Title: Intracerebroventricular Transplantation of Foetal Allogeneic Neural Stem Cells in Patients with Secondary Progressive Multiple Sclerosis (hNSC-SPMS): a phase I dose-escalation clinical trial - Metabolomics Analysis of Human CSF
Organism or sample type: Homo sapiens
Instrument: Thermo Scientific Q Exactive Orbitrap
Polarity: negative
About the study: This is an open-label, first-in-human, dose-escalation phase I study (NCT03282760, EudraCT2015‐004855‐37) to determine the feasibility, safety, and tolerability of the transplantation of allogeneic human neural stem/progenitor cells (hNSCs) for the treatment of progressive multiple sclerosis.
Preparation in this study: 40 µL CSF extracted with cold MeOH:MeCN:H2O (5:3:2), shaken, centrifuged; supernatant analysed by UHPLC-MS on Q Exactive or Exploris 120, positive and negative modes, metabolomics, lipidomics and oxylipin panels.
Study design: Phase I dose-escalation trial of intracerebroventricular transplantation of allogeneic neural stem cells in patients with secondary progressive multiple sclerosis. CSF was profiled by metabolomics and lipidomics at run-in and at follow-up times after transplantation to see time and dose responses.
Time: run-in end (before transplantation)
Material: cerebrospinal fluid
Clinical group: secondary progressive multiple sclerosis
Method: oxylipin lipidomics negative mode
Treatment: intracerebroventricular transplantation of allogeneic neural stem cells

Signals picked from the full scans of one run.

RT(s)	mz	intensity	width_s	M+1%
310	613.0755	6.4e4	3	45
310	605.2383	3.6e4	3	-
310	105.0444	2.4e4	23	-
310	524.3354	2.2e4	2	-
310	505.3020	2.1e4	2	-
310	553.0363	3.0e4	4	45
311	431.1233	5.5e4	7	29
312	597.0809	2.0e5	3	49
312	633.0577	2.6e4	3	46
312	477.3697	2.5e4	2	-
312	271.2279	9.0e4	3	18
312	643.0864	6.7e4	2	58
312	559.0386	5.6e4	3	44
312	433.0110	4.7e4	3	-
312	569.0673	4.6e4	3	43
312	591.0493	2.7e4	2	-
312	451.0226	2.5e4	2	-
314	733.1371	1.5e5	2	65
314	531.3173	5.7e4	3	34
314	723.1078	3.6e4	2	56
314	351.2211	2.2e4	3	-
314	687.1326	2.1e4	2	-
314	204.9398	2.1e4	23	-
314	387.0609	2.9e5	3	28
314	363.2212	1.6e5	3	21
315	302.0221	2.1e4	3	-
315	439.0534	2.0e4	2	-
316	575.0875	4.8e4	2	-
316	515.0514	2.9e4	3	-
317	301.0231	1.7e5	6	-
317	103.0386	1.6e5	2	-
317	139.0058	9.3e4	4	-
317	136.0466	2.8e5	3	-
317	130.0398	1.9e5	1	-
317	167.0191	1.8e5	3	-
317	242.0386	1.3e5	3	-
317	126.0548	7.8e4	3	-
318	301.0409	2.0e5	3	-
318	359.0106	1.7e5	3	-
318	282.9945	1.5e5	3	-
318	313.6540	1.5e5	5	-
318	507.0304	9.1e4	4	-
318	118.9611	7.7e4	3	-
318	221.0484	1.8e5	3	-
318	639.1821	1.4e5	3	-
318	301.0052	1.3e5	3	-
318	192.9804	1.1e5	3	-
318	117.9273	9.2e4	6	-
318	109.0393	8.9e4	32	-
318	150.9876	1.9e5	3	-
318	287.0619	1.7e5	4	-
318	133.0677	1.4e5	4	-
318	577.1059	1.4e5	3	-
318	164.8182	1.1e5	2	-
319	553.1091	2.1e5	2	-
319	321.2099	1.4e5	2	-
319	607.4699	1.2e5	3	-
319	475.3639	1.0e5	2	-
319	598.1299	7.8e4	2	-
319	590.0869	2.3e5	2	-
319	313.6575	1.9e5	3	-
319	656.1596	1.3e5	16	68
319	467.0528	1.1e5	1	-
319	436.0824	8.8e4	5	-
319	509.0637	3.1e5	3	34
319	591.0834	2.9e5	2	41
319	391.0188	2.1e5	3	-
319	531.0460	1.3e5	2	-
319	599.1137	1.3e5	2	-
319	569.0858	1.2e5	3	-
319	284.0848	6.3e4	2	-
319	535.0979	5.8e4	2	-
319	717.4444	5.5e4	2	-
319	149.0708	5.1e4	3	-
319	121.0282	4.5e4	18	-
320	567.0884	3.1e5	3	-
320	568.0890	1.9e5	2	-
320	495.0490	1.4e5	2	-
320	377.0033	1.1e5	2	-
320	265.1475	8.7e4	2	-
320	659.0269	7.0e4	6	-
320	577.0677	5.8e4	2	-
320	311.0990	4.8e4	1	-
320	120.0554	4.6e4	15	-
320	185.1175	4.2e4	15	-
320	150.0662	1.1e5	2	-
320	140.0705	1.1e5	9	-
320	575.0701	9.5e4	2	-
320	517.0304	5.2e4	2	-
320	159.8927	4.3e4	5	-
320	433.0108	1.2e5	2	45
320	595.1011	9.5e4	2	55
320	729.1786	8.6e4	8	-
320	297.2436	6.6e4	3	-
320	651.0861	6.2e4	1	-
320	433.0289	6.0e4	4	-
320	243.0353	5.1e4	1	-
320	173.1174	3.8e4	2	-
321	431.0324	1.9e5	8	-
321	248.9597	8.1e4	5	-
321	299.2587	4.8e4	3	-
321	606.3782	3.6e4	2	-
321	403.0919	3.5e4	4	-
321	494.0704	3.0e4	2	-
321	127.0369	2.6e4	8	-
321	316.9480	3.9e4	14	-
321	241.4463	3.9e4	1	-
321	215.0091	3.2e4	3	-
321	102.9554	3.2e4	4	-
321	149.1978	3.1e4	1	-
321	241.1805	2.7e4	3	-
321	145.0858	2.5e4	17	-
321	300.0252	2.5e5	3	-
321	106.0396	5.0e4	5	-
321	302.0226	3.9e4	2	-
321	201.0375	2.9e4	13	-
321	240.6647	2.7e4	2	-
321	148.8181	2.3e4	2	-
322	301.0230	1.9e5	4	-
322	123.0551	4.2e4	16	-
322	146.9819	3.6e4	14	-
322	351.2509	2.1e4	2	-
322	447.0812	2.1e4	5	-
322	599.1137	8.0e4	1	-
322	432.0327	7.2e4	4	-
322	162.8924	4.7e4	18	-
322	557.0591	4.2e4	2	50
322	317.1060	2.9e4	4	-
322	601.1121	2.4e4	2	-
322	171.0190	2.2e4	3	-
322	199.0971	2.0e4	2	-
323	313.6579	4.1e4	2	-
323	384.9354	2.0e4	10	-
323	568.3620	4.4e4	2	39
323	312.5052	2.8e4	2	-
323	616.1040	2.1e4	3	-
324	509.0641	2.2e5	3	40
324	391.0193	1.3e5	3	24
324	589.0867	1.2e5	3	45
324	531.0462	1.1e5	3	39
324	553.1093	7.5e4	3	-
324	433.0662	5.9e4	3	33
324	467.0525	4.2e4	3	-
324	437.0249	3.7e4	3	-
324	643.1409	3.5e4	3	-
324	318.9798	3.4e4	3	-
324	593.0817	2.8e4	1	-
324	525.0788	2.7e4	3	-
324	555.1070	2.1e4	2	-
324	667.0479	2.6e5	3	54
324	418.9583	1.8e5	3	36
324	713.0530	9.6e4	3	-
324	714.0536	7.1e4	3	57
324	759.0435	7.0e4	3	59
324	735.0348	4.1e4	3	-
324	527.0204	4.1e4	3	39
324	662.0556	4.1e4	3	64
324	576.9963	3.7e4	3	-
324	660.0279	3.5e4	3	-
324	374.0629	3.3e4	4	-
324	491.0900	3.2e4	3	49
324	689.0301	2.9e4	2	55
324	703.0241	2.7e4	2	47
324	689.0923	7.5e4	3	56
324	703.1076	2.2e4	2	-
325	216.1236	2.0e4	16	-
325	659.0816	2.2e4	6	-
325	132.0555	2.1e4	10	-
326	439.2830	4.8e4	3	26
326	569.0672	2.8e4	5	-
327	433.0109	1.5e5	3	34
327	271.2279	1.2e5	3	15
327	649.0888	1.1e5	3	50
327	451.0227	9.4e4	3	42
327	591.0494	4.3e4	3	-
327	595.1015	2.3e5	3	47
327	493.0695	1.1e5	5	41
327	505.0509	5.2e4	4	43
327	527.0559	4.3e4	3	23
327	537.1140	3.8e4	2	35
327	575.0871	2.7e4	2	-
327	773.0953	2.5e4	3	72
327	369.3009	2.4e4	2	-
327	515.0512	2.0e4	4	-
327	659.4016	4.4e4	3	40
327	573.0899	4.0e4	2	-
327	457.3172	3.5e4	2	-
327	144.0654	2.1e4	16	-
328	227.2012	1.1e5	5	15
328	295.1892	5.0e4	4	-
329	301.0299	2.6e4	3	-
329	739.0874	1.4e5	3	61
329	761.1320	4.0e4	2	53
329	490.9960	2.0e5	3	47
329	721.1287	1.7e5	2	64
329	717.1050	1.2e5	2	57
329	649.0349	8.6e4	2	49
329	137.0263	6.9e4	7	-
329	734.0956	6.6e4	3	66
329	233.0279	6.2e4	2	-
329	307.0470	5.0e4	3	-
329	641.1069	4.9e4	3	-
329	159.0085	4.8e4	3	-
329	755.1326	3.0e4	3	-
329	489.2776	2.6e4	4	40
329	653.0864	2.4e4	5	57
330	636.3497	3.3e4	3	-
330	685.4171	2.9e4	3	-
330	568.3620	2.9e5	3	34
330	691.4275	5.1e4	5	34
330	597.0800	4.4e4	3	44
330	733.0652	3.5e4	5	-
330	508.3402	2.3e4	3	-
330	579.0701	2.0e4	8	-
331	357.0139	9.8e4	5	-
331	659.0267	9.1e4	3	59
331	374.0633	6.8e4	6	-
331	732.0670	4.1e4	6	-
331	395.2200	3.0e4	2	-
331	269.0339	2.3e4	3	-
331	327.2329	2.6e5	2	25
331	470.1975	2.4e4	2	-
332	643.0859	4.9e4	3	58
332	585.5100	4.4e4	3	32
332	299.2590	3.7e4	3	-
332	613.5415	2.1e4	2	48
332	297.2435	8.9e4	4	22
332	655.0679	4.4e4	3	52
332	379.2683	2.9e4	14	-
332	157.0972	2.2e4	15	-
332	583.0274	2.2e4	2	-
333	431.0325	2.0e5	8	-
333	497.0928	1.4e5	6	43
333	649.0539	8.5e4	2	56
333	433.0296	4.3e4	8	-
333	659.0822	4.1e4	2	-
333	343.0526	4.0e4	5	22
333	717.4437	3.1e4	4	54
333	116.9195	3.0e4	7	-
333	523.0251	2.3e4	2	-
333	303.0198	2.2e4	5	-
333	321.2042	2.2e4	3	-
333	352.2858	2.1e4	2	-
333	282.9947	1.1e5	4	-
333	583.1188	3.9e4	2	-
333	283.9943	2.1e4	3	-
333	222.6793	3.4e4	3	-
334	557.0595	1.5e5	2	45
334	561.0537	2.6e4	2	-
334	761.1325	2.5e5	3	61
334	739.0874	2.0e5	2	59
334	734.0960	1.2e5	2	-
334	721.1294	1.2e5	2	73
334	387.0973	1.1e5	2	30
334	735.0965	9.9e4	2	55
334	657.0468	8.5e4	3	51
334	785.0925	8.2e4	2	67
334	649.0348	7.8e4	1	52
334	755.1328	6.9e4	2	32
334	641.1075	5.9e4	2	49
334	611.1148	5.2e4	3	63
334	775.1473	5.0e4	3	-
334	457.3173	4.8e4	3	31
334	163.0605	4.5e4	2	-
334	775.1835	4.4e4	3	61
334	776.1480	4.1e4	2	-
334	759.1138	4.1e4	2	-
334	760.1159	3.5e4	2	-
334	777.1458	3.3e4	3	-
334	748.1463	3.2e4	2	64
334	627.0557	2.9e4	3	-
334	525.0785	2.6e4	3	-
334	450.0436	2.6e4	2	-
334	628.0561	2.0e4	2	-
335	625.1300	2.0e4	3	-
335	242.1758	2.5e4	2	-
335	480.3093	2.4e4	2	-
335	729.0875	2.1e4	3	72
336	463.2339	5.7e4	17	25
336	474.1913	3.4e4	3	-
336	493.0692	2.5e5	2	36
336	537.1136	1.6e5	3	55
336	375.0243	1.5e5	4	23
336	269.2121	9.9e4	6	-
336	407.2649	9.9e4	2	23
336	667.5328	6.1e4	2	-
336	171.1017	5.2e4	18	-
336	451.0583	5.2e4	2	-
336	421.0297	4.9e4	2	-
336	227.2012	4.8e4	2	-
336	627.1458	3.1e4	2	43
336	285.2072	2.7e4	2	-
336	469.1614	2.4e4	2	-
336	471.1998	2.2e4	1	-
336	122.0347	2.1e4	12	-
336	139.0058	1.1e5	5	-
336	509.0098	1.1e5	3	-
336	429.1948	9.1e4	2	-
336	585.5102	5.8e4	2	-
336	573.0902	4.8e4	2	-
336	411.1580	4.5e4	8	-
336	519.1029	4.4e4	2	-
336	504.1508	4.1e4	2	-
336	418.9595	4.1e4	3	-
336	257.1756	4.0e4	3	-
336	505.1497	3.7e4	2	-
336	281.2487	3.2e4	3	-
336	161.8930	2.4e4	16	-
336	423.1925	2.3e4	3	-
336	222.6836	2.3e4	3	-
337	253.2170	1.3e5	3	-
337	653.0889	1.3e5	3	-
337	355.0320	1.1e5	3	-
337	340.9981	6.8e4	2	-
338	115.4046	3.1e5	2	-
338	510.3200	3.1e5	2	-
338	120.8254	3.0e5	2	-
338	112.9842	2.9e5	5	-
338	461.3885	2.8e5	2	-
338	281.0155	2.8e5	2	-
338	303.2330	2.6e5	2	-
338	431.1230	2.6e5	1	-
338	339.0020	2.3e5	2	-
338	460.8352	2.3e5	2	33
338	393.0705	1.8e5	2	-
338	566.1631	1.6e5	4	-
338	635.0548	1.6e5	2	-
338	422.1905	1.5e5	14	-
338	120.9594	1.4e5	2	-
338	639.1275	1.4e5	3	-
338	241.2168	1.3e5	3	-
338	226.9864	1.2e5	2	-
338	120.9416	1.2e5	2	-
338	550.1306	1.2e5	4	-
338	567.1602	1.1e5	4	-
338	643.0847	1.1e5	3	-
338	419.0514	1.1e5	4	-
338	338.9891	1.0e5	2	-
338	378.2756	1.0e5	2	-
338	323.2202	1.0e5	5	-
338	375.0589	9.6e4	3	-
338	312.1718	9.2e4	4	-
338	301.0057	8.5e4	3	-
338	302.9847	8.4e4	4	-
338	121.0929	7.9e4	3	-
338	538.1314	7.2e4	4	-
338	115.6542	7.0e4	1	-
338	121.0574	6.7e4	2	-
338	345.0319	6.3e4	3	-
338	159.9776	4.7e4	2	-
338	633.0568	2.0e5	2	-
338	208.9755	1.0e5	3	-
338	103.0385	7.5e4	2	-
338	340.0011	5.3e4	2	-
338	549.1307	1.4e5	4	-
338	283.9942	7.8e4	3	-
338	555.0967	5.9e4	3	-
338	199.1332	4.1e4	4	-
339	537.1328	1.9e5	3	-
339	529.1035	1.5e5	3	-
339	554.1451	1.0e5	4	-
339	134.8933	1.1e5	3	-
339	145.0495	3.4e4	3	-
339	449.0442	1.7e5	3	-
339	491.0904	9.7e4	1	-
339	579.1797	7.9e4	2	-
339	546.1315	6.0e4	2	-
339	526.1066	3.7e4	2	-
340	565.1641	2.9e5	4	-
340	112.9842	1.7e5	2	-
340	377.0028	9.3e4	3	-
340	450.0431	8.4e4	2	-
341	725.0863	2.2e5	2	43
341	279.2328	7.7e4	2	-
341	367.2639	6.2e4	3	-
341	509.0095	2.2e5	1	16
341	734.0952	8.4e4	2	-
341	729.0824	7.2e4	2	-
341	265.1476	7.2e4	2	-
341	103.0386	5.2e4	4	-
341	315.0574	3.0e5	2	18
341	165.2607	2.7e5	2	-
341	707.0760	2.2e5	2	57
341	285.0648	1.8e5	3	-
341	490.9976	1.2e5	2	-
341	211.0458	1.1e5	2	-
341	717.1054	1.0e5	2	63
341	164.8208	9.7e4	3	-
341	223.3749	9.4e4	2	-
341	133.0677	9.4e4	3	-
341	301.0408	8.9e4	2	-
341	169.0336	8.0e4	1	-
341	489.2781	6.4e4	3	-
341	238.6764	5.9e4	3	-
341	583.0280	5.8e4	2	-
341	340.2033	5.0e4	4	-
341	422.1903	4.8e4	5	-
342	433.1028	2.8e5	2	34
342	313.6561	2.7e5	3	24
342	164.8181	2.3e5	2	-
